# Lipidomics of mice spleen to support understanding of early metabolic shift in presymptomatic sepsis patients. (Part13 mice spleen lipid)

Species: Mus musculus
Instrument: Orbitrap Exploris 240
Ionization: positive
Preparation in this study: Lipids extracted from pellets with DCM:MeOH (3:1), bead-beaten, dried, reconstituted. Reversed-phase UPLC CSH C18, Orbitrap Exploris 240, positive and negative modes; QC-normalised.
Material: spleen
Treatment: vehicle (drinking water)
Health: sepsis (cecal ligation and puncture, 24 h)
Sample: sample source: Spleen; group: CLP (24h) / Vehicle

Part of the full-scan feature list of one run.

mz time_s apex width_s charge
305.841 836 9.1e5 3 -
344.977 836 5.9e5 5 -
1163.285 837 3.5e6 5 1
1247.358 837 3.2e6 3 -
1224.527 837 3.1e6 3 -
355.070 837 3.0e6 5 -
1206.324 837 2.8e6 3 1
1310.196 837 2.5e6 4 1
1368.259 837 2.5e6 5 1
1104.318 837 2.4e6 4 1
1162.283 837 2.2e6 5 -
268.978 837 2.0e6 5 -
1205.326 837 2.0e6 3 -
1087.325 837 1.6e6 3 -
305.342 837 1.4e6 3 -
1140.210 837 1.3e6 4 1
1235.359 837 1.3e6 4 -
305.592 837 1.2e6 3 -
1157.181 837 1.1e6 5 -
429.089 837 1.0e6 4 -
305.831 837 9.9e5 3 -
1281.309 837 8.5e5 5 -
1156.184 837 8.2e5 5 -
764.574 837 1.2e6 23 -
227.452 837 1.2e6 4 -
751.560 838 9.0e5 6 -
1082.378 838 2.9e6 3 -
1084.380 838 2.4e6 3 1
1265.208 838 2.1e6 3 -
937.306 838 1.9e6 3 1
828.650 838 1.8e6 3 1
998.289 838 1.7e6 5 1
1081.362 838 1.5e6 3 -
1041.191 838 1.4e6 3 -
1278.223 838 1.2e6 3 -
963.251 838 1.1e6 3 1
356.070 838 7.7e5 5 -
1308.295 838 7.6e5 5 1
849.578 838 5.2e5 3 -
982.297 839 2.4e6 4 1
